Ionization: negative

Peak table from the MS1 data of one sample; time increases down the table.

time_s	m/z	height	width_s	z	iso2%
962	410.287	2.8e1	5	-	-
962	155.864	1.7e1	4	-	-
962	899.660	1.5e1	8	-	-
962	556.422	9.1e0	3	-	-
962	409.275	6.8e1	2	-	-
962	264.173	1.9e1	6	-	-
962	977.705	1.8e1	5	-	-
963	132.868	2.1e1	17	-	-
963	123.904	2.0e1	9	-	-
963	241.789	1.8e1	4	-	-
963	176.835	1.5e1	3	-	-
964	904.691	3.8e1	9	-	-
964	135.898	1.9e1	7	-	-
964	293.175	2.5e1	6	-	-
964	805.614	2.0e1	4	-	-
964	923.669	1.7e1	7	-	-
964	306.753	1.1e1	2	-	-
965	424.378	7.6e1	5	1	-
965	406.269	4.2e1	4	-	-
965	437.343	3.8e1	7	-	-
965	151.878	1.4e1	2	-	-
965	221.845	3.6e1	7	-	-
966	236.815	1.4e1	6	-	-
966	809.381	5.1e1	8	-	-
966	831.623	2.8e1	4	-	-
966	698.498	2.7e1	5	-	-
967	915.684	5.3e1	8	-	-
967	1064.514	1.0e1	7	-	-
967	927.681	1.0e1	3	-	-
967	153.872	2.5e1	14	-	-
967	127.873	2.2e1	7	-	-
967	155.868	1.9e1	12	-	-
968	219.843	6.0e1	23	-	-
968	1050.793	5.1e1	6	-	-
968	669.514	3.9e1	6	-	-
968	1026.544	3.7e1	5	-	-
968	234.823	2.8e1	3	-	-
968	1051.824	2.0e1	4	-	-
968	904.679	4.0e1	8	-	-
968	709.549	2.0e1	4	-	-
969	889.691	4.5e1	24	-	-
969	485.271	3.9e1	5	-	-
969	916.664	3.4e1	4	-	-
969	1119.843	2.6e1	7	-	-
969	886.667	2.4e1	7	-	-
969	1013.577	2.0e1	6	-	-
969	263.166	8.8e1	10	1	-
969	201.805	2.0e1	5	-	-
970	686.516	5.1e1	7	-	-
970	199.852	4.5e1	8	-	-
970	293.183	2.9e1	6	-	-
970	701.512	2.6e1	4	-	-
970	249.145	1.3e1	4	-	-
970	496.091	1.3e1	4	-	-
971	888.699	8.3e1	3	-	-
971	482.331	4.4e1	3	-	-
971	164.833	3.8e1	4	-	-
971	132.871	2.8e1	4	-	-
971	135.892	2.1e1	17	-	-
971	1035.759	1.3e1	5	-	-
971	773.407	3.7e1	5	-	-
971	443.305	8.1e0	5	-	-
972	588.418	1.2e1	2	-	-
972	970.486	1.1e1	4	-	-
972	845.608	6.9e1	32	-	-
972	772.395	4.5e1	8	-	-
972	585.401	1.1e1	5	-	-
972	785.385	9.1e0	4	-	-
973	844.345	4.6e1	13	1	97
973	482.341	5.0e1	2	-	-
973	873.665	3.4e1	4	-	-
973	885.666	2.7e1	4	-	-
973	1063.769	2.2e1	5	-	-
973	1064.801	2.0e1	3	-	-
974	669.502	3.9e1	6	-	-
974	234.821	3.6e1	6	-	-
974	223.827	2.1e1	3	-	-
974	627.441	6.6e1	15	-	-
974	221.842	5.4e1	14	-	-
974	774.406	3.7e1	6	-	-
974	917.682	3.5e1	8	-	-
974	492.106	3.4e1	10	-	-
974	608.194	2.1e1	10	-	-
974	143.867	1.6e1	5	-	-
974	695.535	1.1e1	4	-	-
975	437.345	3.1e1	10	-	-
975	543.446	2.7e1	5	-	-
975	783.416	2.3e1	6	-	-
975	714.503	2.0e1	3	-	-
975	321.219	2.0e1	8	-	-
975	219.847	5.2e1	4	-	-
975	466.338	2.7e1	3	-	-
975	977.701	2.6e1	7	-	-
975	657.523	2.3e1	3	-	-
975	216.846	1.4e1	4	-	-
976	918.671	2.8e1	8	1	-
976	847.353	2.2e1	4	-	-
976	127.870	1.3e1	6	-	-
976	753.326	1.2e1	5	-	-
976	686.504	4.4e1	6	-	-
976	135.897	2.5e1	13	-	-
976	495.100	1.4e1	9	-	-
977	697.494	4.1e1	6	-	-
977	218.828	1.5e1	9	-	-
977	978.719	2.1e1	3	-	-
977	922.460	1.6e1	4	-	-
977	241.794	1.5e1	6	-	-
977	926.215	1.3e1	4	-	-
977	591.452	1.3e1	6	-	-
978	151.873	1.5e1	6	-	-
978	1013.554	1.4e1	6	-	-
978	929.692	3.3e1	5	-	-
978	712.517	2.1e1	4	-	-
978	780.628	1.0e1	5	-	-
979	453.336	6.7e1	6	-	-
979	1120.824	3.5e1	12	-	-
979	978.708	1.9e1	4	-	-
979	848.348	1.8e1	5	-	-
979	166.835	1.3e1	5	-	-
980	1120.846	2.4e1	7	-	-
980	620.215	1.5e1	5	-	-
980	127.877	1.2e1	6	-	-
980	920.676	1.1e1	3	-	-
980	575.434	5.5e1	12	-	-
980	492.094	3.1e1	6	-	-
980	1028.520	2.9e1	3	-	-
980	885.679	2.7e1	3	-	-
980	466.339	2.7e1	3	-	-
980	900.692	2.4e1	3	-	-
980	339.199	1.3e1	5	-	-
980	806.413	1.1e1	5	-	-
981	846.609	5.5e1	15	-	-
981	406.270	5.1e1	19	-	-
981	164.839	4.1e1	6	-	-
981	482.331	3.9e1	6	-	-
981	494.107	3.5e1	6	-	-
981	1029.563	2.9e1	5	-	-
981	249.146	2.3e1	5	-	-
981	941.731	2.1e1	9	-	-
981	886.695	1.9e1	7	-	-
981	225.803	1.4e1	9	-	-
981	451.334	8.9e1	20	-	-
981	1077.773	4.6e1	7	1	-
981	846.622	4.6e1	5	-	-
981	1026.527	3.6e1	4	-	-
981	1012.566	1.9e1	4	-	-
981	695.530	1.7e1	6	-	-
982	178.839	1.4e1	3	-	-
982	199.805	8.0e1	39	-	-
982	543.431	2.2e1	4	-	-
982	668.500	1.4e1	4	-	-
983	890.691	1.7e1	4	-	-
983	481.328	8.2e1	8	-	-
983	915.677	8.1e1	11	1	50
983	811.376	3.0e1	4	-	-
983	125.927	2.7e1	17	-	-
983	118.902	1.8e1	3	-	-
984	219.846	6.5e1	11	-	-
984	164.836	5.1e1	37	-	-
984	453.331	3.6e1	3	-	-
984	153.868	2.7e1	23	-	-
984	249.151	2.0e1	4	-	-
984	135.894	2.0e1	16	-	-
984	496.103	1.7e1	9	-	-
984	325.185	1.7e1	5	-	-
984	153.871	3.1e1	7	-	-
984	846.344	1.8e1	5	-	-
984	1033.736	1.5e1	5	-	-
985	929.681	4.9e1	5	-	-
985	141.865	1.8e1	12	-	-
985	761.602	1.4e1	4	-	-
985	904.679	4.0e1	13	-	-
985	1035.790	1.9e1	8	-	-
986	199.852	4.5e1	4	-	-
986	919.684	2.1e1	9	-	-
986	395.264	2.8e1	8	-	-
986	492.104	2.8e1	16	-	-
986	123.902	2.6e1	33	-	-
986	595.243	2.6e1	3	-	-
986	1007.733	2.1e1	4	-	-
986	773.409	1.7e1	5	-	-
987	873.665	6.2e1	10	-	-
987	549.463	2.4e1	4	-	-
987	740.326	2.2e1	4	-	-
987	201.856	1.8e1	6	-	-
987	813.362	1.3e1	5	-	-
987	243.793	1.2e1	4	-	-
987	485.291	4.4e1	4	-	-
987	931.681	3.7e1	7	-	-
987	1079.764	2.7e1	10	-	-
987	615.463	2.5e1	4	-	-
987	847.627	1.9e1	7	-	-
988	199.805	7.1e1	25	-	-
988	481.327	6.3e1	5	-	-
988	144.921	3.7e1	13	-	-
988	925.232	2.4e1	5	-	-
988	991.576	1.9e1	5	-	-
988	219.843	6.6e1	5	-	-
988	575.433	4.3e1	3	-	-
988	453.332	3.2e1	3	-	-
988	927.672	2.8e1	7	-	-
988	734.459	1.2e1	4	-	-
989	916.692	6.0e1	5	-	-
989	1120.842	3.6e1	4	-	-
989	700.515	2.0e1	4	-	-
989	757.399	1.4e1	7	-	-
989	712.503	6.4e1	10	-	-
989	886.672	2.8e1	8	-	-
989	1089.762	1.2e1	6	-	-
990	467.328	8.7e1	8	-	-
990	221.844	4.0e1	4	-	-
990	466.335	2.8e1	9	-	-
990	114.936	1.4e1	11	-	-
990	818.607	1.3e1	5	-	-
990	1063.767	4.7e1	5	-	-
990	977.688	4.1e1	5	-	-
990	656.510	3.4e1	9	-	-
990	1022.733	1.4e1	6	-	-
991	697.505	6.6e1	9	-	-
991	772.413	1.8e1	4	-	-
991	872.662	1.6e1	4	-	-
991	717.490	1.3e1	3	-	-
991	669.506	7.2e1	10	-	-
992	713.486	8.8e1	10	-	-
992	916.673	6.7e1	6	-	-
992	1077.789	5.9e1	10	-	-
992	991.687	2.1e1	6	-	-
992	1133.819	2.0e1	5	-	-
992	713.188	1.8e1	5	-	-
992	437.344	4.6e1	6	-	-
992	485.282	4.1e1	9	-	-
992	482.334	3.0e1	7	-	-
992	871.657	2.8e1	4	-	-
992	895.658	2.4e1	5	-	-
992	120.997	1.8e1	4	-	-
993	904.667	4.4e1	5	-	-
993	933.691	2.2e1	3	-	-
993	201.851	2.0e1	4	-	-
993	585.385	1.6e1	5	-	-
993	176.837	1.5e1	5	-	-
993	1097.770	1.0e1	4	-	-
993	698.516	4.6e1	7	-	-
993	134.863	3.7e1	7	-	-
993	1028.533	1.7e1	7	-	-
993	1019.751	1.3e1	4	-	-
993	1089.762	1.2e1	6	-	-
994	874.674	4.9e1	20	-	-
994	1093.789	3.4e1	5	-	-
994	407.257	1.9e1	5	-	-
994	932.693	1.8e1	3	-	-
994	669.498	7.7e1	8	-	-
994	845.603	5.0e1	10	-	-
994	780.613	1.3e1	3	-	-
995	481.336	5.9e1	3	-	-
995	874.658	4.2e1	4	-	-
995	612.162	3.9e1	4	-	-
995	454.328	3.2e1	4	-	-
995	1021.721	2.8e1	4	-	-
995	407.264	2.2e1	9	-	-
995	890.699	2.0e1	4	-	-
996	221.843	4.1e1	8	-	-
996	773.538	2.3e1	4	-	-
996	468.344	8.1e1	6	-	-
996	481.325	6.5e1	3	-	-
996	1036.769	2.4e1	6	-	-
996	905.672	2.2e1	8	-	-
997	917.685	6.7e1	3	-	-
997	437.333	3.9e1	5	-	-
997	681.527	3.5e1	4	-	-
997	264.168	2.0e1	11	-	-
997	118.900	1.6e1	13	-	-
997	1149.813	1.1e1	6	-	-
997	1023.719	1.6e1	3	-	-
997	141.867	1.5e1	5	-	-
997	555.415	1.4e1	4	-	-
998	1134.830	2.2e1	10	-	-
998	1059.804	1.2e1	4	-	-
999	1119.845	6.9e1	4	-	-
999	406.274	4.9e1	5	-	-
999	805.619	3.4e1	7	1	-
999	1006.761	2.9e1	4	-	-
999	1135.861	1.5e1	5	-	-
999	977.696	5.6e1	11	-	-
999	715.497	2.3e1	4	-	-
1000	685.500	8.0e1	9	-	-
1000	655.494	6.2e1	7	-	-
1000	671.509	3.9e1	4	-	-
1000	795.603	3.2e1	4	-	-
1000	941.731	3.2e1	5	-	-
1000	713.173	2.5e1	18	-	-
1000	1033.736	2.4e1	4	-	-
1000	535.406	1.0e1	5	-	-
1000	697.495	8.1e1	13	-	-
1000	117.924	4.3e1	3	-	-
1000	939.682	2.4e1	4	-	-
1000	1037.736	1.8e1	8	-	-
1001	714.482	3.6e1	5	-	-
1001	695.507	3.4e1	5	-	-
1001	1005.743	3.4e1	15	-	-
1001	883.662	3.0e1	5	-	-
1001	510.356	2.6e1	3	-	-
1001	895.704	2.4e1	4	-	-
1001	928.688	2.1e1	3	-	-
1001	917.669	8.1e1	7	1	-
1001	931.688	4.5e1	6	-	-
1001	627.448	4.3e1	10	-	-
1001	1021.729	2.8e1	6	-	-
1001	1093.834	2.5e1	3	-	-
1001	884.650	2.0e1	7	-	-
1001	1437.999	2.0e1	7	-	-
1001	802.576	1.9e1	4	-	-
1001	339.200	1.5e1	8	-	-
1002	889.669	5.4e1	10	-	-
1002	670.497	4.5e1	4	-	-
1002	846.596	2.5e1	5	-	-
1002	847.619	2.4e1	6	-	-
1002	959.735	1.9e1	5	-	-
1002	815.584	3.4e1	4	-	-
1002	897.680	2.7e1	4	-	-
1002	492.116	2.2e1	6	-	-
1002	569.443	1.7e1	5	-	-
1003	481.328	6.6e1	6	-	-
1003	1065.779	4.2e1	7	-	-
1003	574.446	3.5e1	5	-	-
1003	913.670	3.3e1	5	-	-
1003	510.327	3.0e1	2	-	-
1003	1023.758	1.7e1	3	-	-
1003	1047.771	2.5e1	8	-	-
1004	871.651	6.0e1	12	-	-
1004	1121.840	4.4e1	9	-	-
1004	485.285	4.1e1	10	-	-
1004	790.569	2.7e1	7	-	-
1004	1080.808	2.0e1	4	-	-
1004	955.702	2.0e1	7	-	-
1005	1064.774	6.9e1	10	-	-
1005	423.325	5.6e1	7	-	-
1005	574.435	4.0e1	5	-	-
1005	1005.760	3.9e1	8	-	-
1005	466.344	3.4e1	6	-	-
1005	1093.811	2.8e1	3	-	-
1005	1147.835	2.4e1	7	-	-
1005	701.496	1.9e1	3	-	-
1005	264.162	1.9e1	5	-	-
1005	935.640	1.7e1	5	-	-
1005	406.271	3.9e1	7	-	-
1005	1036.772	3.2e1	4	-	-
1005	1081.797	3.0e1	8	-	-
1006	113.926	4.6e1	27	-	-
1006	496.324	4.6e1	4	-	-
1006	117.921	4.5e1	5	-	-
1006	693.521	4.2e1	7	-	-
1006	859.620	2.9e1	4	-	-
1006	201.855	1.7e1	5	-	-
1006	893.683	1.4e1	5	-	-
1007	437.345	5.5e1	3	-	-
1007	672.509	4.7e1	9	-	-
1007	790.533	3.8e1	7	-	-
1007	541.424	3.7e1	5	-	-
1007	479.330	3.5e1	4	-	-
1007	1053.785	2.1e1	5	-	-
1007	1097.793	1.7e1	4	-	-
1007	1441.006	3.1e1	4	-	-
1007	694.537	2.6e1	5	-	-
1007	249.143	1.8e1	4	-	-
1007	1183.806	1.6e1	4	-	-
1008	929.691	8.0e1	7	-	-
1008	1052.796	5.2e1	9	-	-
1008	293.171	2.5e1	4	-	-
1008	395.257	2.4e1	5	-	-
1008	1022.696	2.6e1	5	-	-
1008	1066.778	2.4e1	3	-	-
1009	671.502	8.5e1	7	-	-
1009	468.323	2.9e1	2	-	-
1009	1007.720	2.5e1	7	-	-
1009	815.602	7.0e1	12	-	-
1009	899.662	6.4e1	21	1	-
1009	656.501	3.9e1	5	-	-
1009	921.661	3.1e1	4	-	-
1009	896.681	1.8e1	5	-	-
1010	713.493	8.0e1	14	-	-
1010	613.437	4.3e1	5	-	-
1010	1021.742	3.8e1	14	-	-
1010	1075.774	2.7e1	4	-	-
1010	920.693	2.4e1	11	-	-
1010	819.601	2.1e1	5	-	-
1010	1137.798	1.8e1	4	-	-
1011	685.492	8.5e1	9	1	-
1011	885.680	7.0e1	9	-	-
1011	541.423	5.8e1	2	1	-
1011	1065.769	4.9e1	7	-	-
1011	101.931	4.4e1	13	-	-
1011	1005.747	4.2e1	13	-	-
1011	568.436	3.2e1	8	-	-
1011	775.613	2.3e1	9	-	-
1011	1089.759	2.2e1	4	-	-
1011	123.905	1.5e1	4	-	-
1011	685.508	8.5e1	6	-	-
1011	831.601	6.6e1	7	-	-
1011	873.660	5.5e1	13	-	-
1011	977.706	5.4e1	16	-	-
